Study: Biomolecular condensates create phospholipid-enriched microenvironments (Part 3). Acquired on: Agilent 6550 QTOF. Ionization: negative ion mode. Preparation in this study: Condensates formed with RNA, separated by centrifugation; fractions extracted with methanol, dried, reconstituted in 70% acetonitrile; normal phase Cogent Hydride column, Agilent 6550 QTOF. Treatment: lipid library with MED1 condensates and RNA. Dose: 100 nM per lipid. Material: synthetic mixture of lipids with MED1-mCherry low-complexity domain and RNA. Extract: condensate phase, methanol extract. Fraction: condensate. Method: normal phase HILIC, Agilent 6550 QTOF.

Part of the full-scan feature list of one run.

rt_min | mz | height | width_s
0.61 | 650.100 | 1.2e5 | 6
0.61 | 607.133 | 1.2e5 | 10
0.61 | 376.029 | 1.2e5 | 7
0.61 | 146.025 | 1.2e5 | 6
0.61 | 223.025 | 1.1e5 | 6
0.61 | 248.020 | 1.1e5 | 10
0.61 | 208.025 | 1.1e5 | 6
0.61 | 219.488 | 1.0e5 | 8
0.61 | 165.020 | 1.0e5 | 10
0.61 | 164.035 | 8.8e4 | 6
0.61 | 158.939 | 8.8e4 | 14
0.61 | 300.050 | 7.5e4 | 13
0.61 | 386.087 | 7.3e4 | 11
0.61 | 173.996 | 7.3e4 | 15
0.61 | 388.031 | 7.1e4 | 11
0.61 | 225.005 | 7.0e4 | 8
0.61 | 115.921 | 6.8e4 | 14
0.61 | 206.011 | 6.7e4 | 13
0.61 | 269.248 | 6.6e4 | 15
0.61 | 658.066 | 6.5e4 | 16
0.61 | 333.037 | 6.2e4 | 15
0.61 | 233.020 | 6.2e4 | 4
0.61 | 241.217 | 5.4e4 | 15
0.61 | 190.998 | 5.2e4 | 14
0.61 | 433.065 | 5.2e4 | 5
0.61 | 454.000 | 5.2e4 | 8
0.61 | 324.033 | 5.0e4 | 5
0.61 | 264.015 | 4.9e4 | 5
0.61 | 254.045 | 4.9e4 | 5
0.61 | 377.019 | 4.8e4 | 6
0.63 | 313.065 | 1.9e5 | 15
0.63 | 194.906 | 1.7e5 | 15
0.63 | 449.098 | 8.0e4 | 11
0.63 | 329.037 | 6.2e4 | 16
0.63 | 435.082 | 6.1e4 | 13
0.63 | 389.015 | 5.2e4 | 14
0.63 | 130.945 | 4.8e4 | 14
0.63 | 431.087 | 4.8e4 | 12
0.64 | 139.004 | 3.1e5 | 15
0.64 | 155.002 | 1.1e5 | 17
